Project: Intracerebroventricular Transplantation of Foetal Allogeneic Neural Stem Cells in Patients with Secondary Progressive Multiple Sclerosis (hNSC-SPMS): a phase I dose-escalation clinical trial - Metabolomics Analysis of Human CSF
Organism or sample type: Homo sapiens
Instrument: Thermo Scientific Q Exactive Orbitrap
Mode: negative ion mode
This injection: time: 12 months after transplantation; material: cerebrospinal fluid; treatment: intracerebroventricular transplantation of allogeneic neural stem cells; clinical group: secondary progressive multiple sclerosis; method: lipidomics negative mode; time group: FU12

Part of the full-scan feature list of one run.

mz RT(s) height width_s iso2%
250.8673 3 9.2e3 6 -
596.1219 3 7.8e3 3 -
258.1251 3 7.4e3 3 -
307.1782 4 8.9e3 2 -
158.0352 4 8.4e3 3 -
230.1299 4 7.4e3 3 -
214.1891 4 7.2e3 6 -
203.0822 4 6.6e3 3 -
257.1760 4 8.5e3 3 -
282.1828 4 7.0e3 3 -
174.9333 4 7.0e3 5 -
198.0880 5 7.7e3 4 -
286.1668 5 1.0e4 7 -
286.9346 5 8.0e3 5 -
241.8702 5 6.7e3 3 -
194.1182 5 8.8e3 5 -
226.0290 5 8.6e3 3 -
285.1361 5 7.5e3 5 -
253.1196 6 9.7e3 2 -
228.1143 6 8.2e3 4 -
172.0509 6 8.5e3 5 -
205.8775 6 7.6e3 3 -
244.1094 7 8.5e3 2 -
189.1240 7 8.2e3 3 -
215.1400 7 7.8e3 4 -
144.1020 7 7.7e3 5 -
290.1625 7 7.5e3 4 -
167.1182 7 9.0e3 5 -
302.1625 7 8.5e3 3 -
197.1543 7 8.0e3 6 -
256.1305 8 8.7e3 2 -
251.1153 8 8.3e3 2 -
255.1251 8 8.0e3 6 -
226.1561 8 7.0e3 4 -
146.0238 8 6.9e3 2 -
201.1241 8 6.5e3 4 -
191.1014 8 9.7e3 2 -
340.7966 8 8.0e3 3 -
226.1087 8 7.5e3 4 -
184.1167 8 8.3e3 3 -
573.1097 13 1.0e5 6 -
264.8977 13 8.5e4 5 -
410.8572 13 7.6e4 5 -
316.9871 14 1.1e5 9 -
213.0015 14 9.1e4 6 -
772.6880 14 9.0e4 5 -
645.1317 14 7.4e4 8 -
484.6672 16 1.1e5 5 -
472.7130 16 1.1e5 5 -
514.7278 16 1.1e5 6 -
370.9452 16 1.1e5 6 -
576.6815 16 1.0e5 5 -
450.7534 16 1.0e5 5 -
482.6703 16 1.0e5 6 -
474.9964 16 9.9e4 6 -
548.8845 16 9.9e4 6 -
546.6455 16 9.8e4 5 -
524.8399 16 9.7e4 6 -
464.8838 16 9.1e4 8 -
632.6423 16 9.0e4 5 -
654.6902 17 1.2e5 6 -
682.8136 17 1.2e5 8 -
126.9040 17 1.1e5 9 -
546.8874 17 1.1e5 5 -
286.9454 17 1.1e5 6 -
716.7272 17 1.1e5 6 -
740.7716 17 1.1e5 6 -
408.9221 17 1.1e5 9 -
554.8039 17 1.1e5 6 -
594.7346 17 1.1e5 6 -
540.7694 17 1.1e5 6 -
412.8442 17 1.0e5 6 -
474.7973 17 9.7e4 6 -
536.7751 17 9.6e4 6 -
490.9256 17 9.5e4 9 -
450.9519 17 9.5e4 5 -
736.6946 17 9.2e4 5 -
508.7114 17 9.0e4 5 -
498.8424 17 8.8e4 5 -
332.8385 17 8.8e4 6 -
456.7691 17 8.6e4 6 -
572.9289 17 8.1e4 10 -
728.9039 17 8.1e4 8 -
578.7639 17 7.6e4 5 -
700.7824 18 1.1e5 5 -
316.8072 18 1.1e5 8 -
564.8143 18 1.0e5 8 -
239.0773 18 8.1e4 5 -
378.9564 19 1.2e5 11 -
163.0605 19 1.1e5 5 -
253.0309 19 1.1e5 10 -
422.8551 19 1.1e5 10 -
151.0604 19 1.1e5 4 -
420.8581 19 1.1e5 10 -
626.8539 19 9.8e4 5 -
600.9214 19 9.1e4 6 -
706.8595 19 9.0e4 5 -
890.8297 19 8.7e4 5 -
391.0722 19 8.2e4 7 -
588.9424 19 7.9e4 10 -
309.0688 19 7.0e4 5 -
652.9348 19 7.0e4 6 -
484.8948 21 1.2e5 6 -
673.0288 21 1.1e5 5 -
676.9796 21 1.1e5 6 -
774.9957 21 1.1e5 5 -
676.8963 21 1.0e5 5 -
568.8952 21 9.8e4 5 -
568.9779 21 9.4e4 6 -
650.8985 21 8.9e4 5 -
514.9695 21 8.5e4 5 -
432.9664 21 8.4e4 6 -
912.9570 21 8.2e4 5 -
594.8927 21 7.7e4 6 -
758.9826 21 7.0e4 5 -
542.8790 21 6.6e4 5 -
648.9272 22 1.2e5 6 -
454.9311 22 1.2e5 6 -
706.9691 22 1.1e5 5 -
320.9974 22 1.0e5 6 -
782.9445 22 9.9e4 4 -
442.9930 22 8.9e4 5 -
470.9623 22 8.8e4 6 -
731.0125 22 8.6e4 4 -
820.9215 22 8.0e4 4 -
985.0101 22 7.9e4 4 -
510.9359 22 6.9e4 4 -
500.9527 22 6.7e4 6 -
758.8995 22 6.2e4 5 -
577.0102 22 6.1e4 5 -
440.9984 22 5.6e4 6 -
344.9328 23 1.2e5 6 -
806.9883 23 1.1e5 5 -
598.9557 23 1.1e5 5 -
754.9771 23 1.0e5 4 -
524.9963 23 9.7e4 5 -
306.9560 23 9.1e4 8 -
426.9616 23 9.0e4 5 -
844.9648 23 8.2e4 3 -
600.9713 23 8.1e4 4 -
518.9677 23 8.0e4 4 -
141.1911 23 7.4e4 7 -
358.9954 23 7.3e4 7 -
484.9206 23 7.1e4 5 -
248.9970 23 6.9e4 6 -
630.9606 23 6.7e4 3 -
224.9337 23 6.3e4 6 -
860.9971 23 6.3e4 5 -
512.8897 23 6.1e4 5 -
538.9311 23 5.7e4 3 -
360.9903 23 5.3e4 5 -
888.9919 23 4.5e4 4 -
764.9773 23 4.5e4 4 -
232.9654 24 7.9e4 5 -
167.0818 24 6.8e4 115 -
222.1245 24 6.0e4 117 -
436.9646 24 5.0e4 3 -
208.1088 24 4.6e4 44 -
529.0382 24 4.4e4 6 -
548.9574 24 4.3e4 3 -
220.1091 24 3.9e4 50 -
354.9614 24 3.5e4 3 -
227.1012 25 6.6e4 9 -
236.1403 25 5.9e4 63 -
248.1407 25 4.7e4 70 -
179.0819 25 4.2e4 70 -
166.0978 25 3.7e4 52 -
235.1201 25 3.4e4 39 -
263.1517 25 2.6e4 45 -
193.1090 25 2.5e4 45 -
153.0660 25 3.9e4 65 -
263.0955 25 3.0e4 9 -
151.0391 25 2.3e4 6 -
365.0319 26 1.1e5 13 -
447.0352 26 9.9e4 10 -
220.0208 26 4.2e4 5 -
262.0978 26 2.9e4 3 -
226.0067 26 2.1e4 11 -
254.0008 26 6.5e4 6 -
188.0824 26 5.0e4 57 -
146.0714 26 2.7e4 42 -
231.1251 26 2.7e4 42 -
382.9566 26 2.6e4 4 -
168.0771 26 1.9e4 38 -
190.0979 26 7.4e4 79 -
176.0823 26 6.9e4 56 -
173.1037 26 6.2e4 12 -
207.1135 26 5.3e4 112 -
255.9978 26 4.3e4 5 -
217.1092 26 4.1e4 48 -
194.0930 26 4.0e4 48 -
206.0931 26 4.0e4 52 -
282.9582 26 3.7e4 8 -
229.1094 26 3.7e4 41 -
191.0821 26 3.6e4 59 -
162.0664 26 3.5e4 50 -
174.0665 26 2.8e4 59 -
246.1250 26 2.8e4 45 -
125.0709 26 2.6e4 53 -
196.1087 26 2.6e4 41 -
247.1202 26 2.4e4 44 -
159.0669 26 2.3e4 40 -
157.0512 26 2.1e4 36 -
209.0930 26 2.1e4 60 -
180.0772 26 2.0e4 46 -
280.1670 26 1.9e4 41 -
221.1043 26 1.9e4 36 -
252.1355 26 1.9e4 51 -
308.1621 26 1.6e4 41 -
202.0981 27 4.3e4 56 -
433.0196 27 2.2e4 13 -
301.0234 27 1.9e4 19 -
178.9721 27 1.5e4 16 -
213.1242 28 2.3e4 45 -
258.9843 28 1.4e4 4 -
207.1246 28 1.4e4 40 -
223.1086 28 2.0e4 42 -
203.0934 29 3.6e4 42 -
176.9802 29 2.5e4 6 -
265.1561 29 1.2e4 3 -
212.1038 29 3.1e4 42 -
158.9382 29 2.8e4 56 -
317.0372 29 1.1e4 3 -
321.1199 30 2.3e4 9 -
151.0603 30 1.1e4 20 -
214.0983 30 1.7e4 40 -
156.1021 30 9.6e3 3 -
276.1720 30 1.0e4 5 -
213.0015 30 8.8e3 3 -
150.9879 31 5.1e4 8 -
351.0165 31 2.1e4 22 -
328.9288 31 1.8e4 5 -
307.9318 31 1.5e4 6 -
304.9329 31 1.2e4 3 -
128.0342 31 9.1e3 3 -
374.0460 31 8.6e3 3 -
225.0618 31 7.9e4 9 -
209.0667 31 4.4e4 10 -
320.9276 31 2.3e4 5 -
308.9306 31 1.9e4 8 -
325.9268 31 1.6e4 7 -
168.0365 31 1.3e4 5 -
230.1045 31 1.2e4 37 -
326.9265 32 4.2e4 5 -
323.9266 32 2.5e4 5 -
309.9321 32 9.5e3 2 -
187.0975 32 9.4e3 2 -
226.0617 32 3.8e4 9 -
310.9315 32 2.2e4 8 -
243.0358 32 2.1e4 9 -
152.9672 32 2.0e4 8 -
322.9256 32 1.5e4 7 -
263.1405 32 1.1e4 8 -
194.9882 32 1.0e4 8 -
262.1202 32 1.0e4 5 -
316.9855 32 9.1e3 3 -
242.0380 33 2.6e4 12 -
169.0400 33 2.3e4 9 -
369.1747 33 2.2e4 6 -
167.0437 33 2.1e4 9 -
247.0314 33 1.4e4 5 -
227.0220 33 1.3e4 20 -
402.9242 33 9.9e3 4 -
168.0403 33 1.1e4 3 -
256.1204 33 1.0e4 5 -
134.0713 33 8.9e3 5 -
189.0664 33 9.5e3 19 -
275.1149 33 8.6e3 3 -
130.0862 33 8.2e3 5 -
137.0346 34 1.1e4 38 -
217.0981 34 1.1e4 9 -
156.1021 34 9.8e3 7 -
464.9590 34 9.0e3 2 -
165.0661 35 3.9e4 59 -
281.1510 35 1.3e4 12 -
226.0290 35 9.4e3 11 -
186.0667 35 9.1e3 4 -
168.9985 35 7.7e3 6 -
140.0707 35 6.3e4 46 -
231.1347 35 1.4e4 36 -
306.1827 35 1.2e4 12 -
191.1284 35 1.1e4 30 -
219.0885 35 1.0e4 31 -
282.9954 35 9.4e3 4 -
230.1299 35 8.8e3 4 -
302.1625 35 8.8e3 5 -
256.1304 35 8.7e3 13 -
184.1167 35 8.4e3 5 -
269.0133 35 3.3e4 62 -
546.9623 35 1.2e4 9 -
290.1516 35 1.0e4 8 -
167.1182 35 1.0e4 36 -
192.1024 35 9.6e3 13 -
372.0658 35 9.0e3 3 -
258.1250 36 1.0e4 10 -
374.0457 36 9.1e3 7 -
224.1038 36 1.4e4 35 -
671.0997 36 1.2e4 9 -
128.0342 36 9.3e3 5 -
200.9397 36 9.1e3 3 -
240.1355 37 1.7e4 40 -
367.1590 37 1.5e4 6 -
257.1510 37 1.4e4 39 -
245.1408 37 1.2e4 32 -
194.0818 37 8.9e3 31 -
134.0600 37 8.5e3 20 -
187.0619 37 8.3e3 3 -
187.0976 37 8.1e3 3 -
466.1112 37 7.4e3 3 -
170.0716 38 7.5e3 3 -
129.9747 38 7.2e3 4 -
294.1464 38 1.1e4 33 -
161.0824 38 9.3e3 27 -
253.1197 38 8.2e3 13 -
271.1668 38 8.0e3 4 -
133.0508 38 8.0e3 2 -
274.1313 38 7.9e3 3 -
293.1623 38 9.2e3 6 -
162.0188 38 8.7e3 2 -
189.1239 38 7.5e3 4 -
206.9422 39 1.4e4 38 -
185.1289 39 1.1e4 32 -
372.0663 39 9.1e3 12 -
291.1468 39 1.2e4 8 -
207.0882 39 1.1e4 36 -
282.1463 39 1.1e4 27 -
198.0773 39 1.0e4 32 -
265.1674 39 1.0e4 30 -
230.0935 39 1.0e4 6 -
255.1254 39 9.8e3 6 -
402.9243 39 8.5e3 2 -
198.0880 39 7.4e3 6 -
133.0760 39 7.1e3 4 -
134.0349 40 1.6e4 42 -
623.0012 40 1.0e4 4 -
282.9954 40 7.7e3 2 -
208.0976 40 7.6e3 8 -
158.8923 40 6.9e4 45 -
214.1085 40 8.9e3 8 -
163.0505 40 7.5e3 2 -
262.1200 41 8.7e3 16 -
197.1543 41 7.1e3 2 -
426.0226 41 2.0e4 41 -
285.1359 41 8.2e3 4 -
232.1202 42 9.1e3 5 -
225.1858 42 7.7e3 7 -
305.1624 42 9.9e3 26 -
182.1010 42 8.5e3 9 -
184.1167 42 8.2e3 5 -
182.1180 43 9.2e3 17 -
302.1625 43 8.4e3 18 -
466.1117 43 8.3e3 15 -
179.1183 43 7.8e3 6 -
165.0855 43 1.1e4 11 -
243.1351 43 1.0e4 33 -
271.1668 43 9.7e3 2 -
194.1182 43 7.5e3 3 -
168.1135 44 1.7e4 59 -
172.0873 44 8.7e3 7 -
239.2017 44 8.2e3 12 -
270.1361 44 1.0e4 30 -
252.8654 44 8.0e3 3 -
256.1204 45 1.2e4 27 -
146.0813 45 1.2e4 31 -
268.1671 45 9.9e3 17 -
242.1046 45 8.3e3 14 -
148.0871 45 7.9e3 5 -
227.1022 45 9.3e3 3 -
191.1013 45 9.3e3 8 -
163.0505 45 8.4e3 16 -
156.8940 45 1.1e5 50 -
320.1984 45 9.3e3 5 -
272.1409 45 9.0e3 18 -
524.1357 45 8.7e3 9 -
255.1251 45 8.4e3 8 -
226.1085 45 7.4e3 2 -
252.1720 45 7.1e3 6 -
181.0612 45 6.6e3 3 -
164.8947 46 7.9e4 48 -
197.1543 46 8.8e3 4 -
203.0822 46 7.8e3 7 -
210.0882 46 7.6e3 6 -
150.0744 46 7.3e3 5 -
172.0509 46 6.6e3 3 -
190.0617 46 9.8e3 5 -
257.1407 46 9.7e3 9 -
186.0776 46 9.3e3 12 -
172.9934 46 9.0e3 3 -
130.0862 46 7.3e3 10 -
254.1512 47 1.3e4 38 -
276.1358 47 1.1e4 27 -
207.0772 47 7.8e3 10 -
288.1823 47 6.7e3 5 -
127.0866 47 3.6e4 44 -
253.1559 47 1.6e4 39 -
671.1005 47 9.8e3 2 -
187.0619 47 9.6e3 10 -
201.1241 47 6.9e3 2 -
161.8932 47 7.6e4 45 -
134.0713 47 9.6e3 25 -
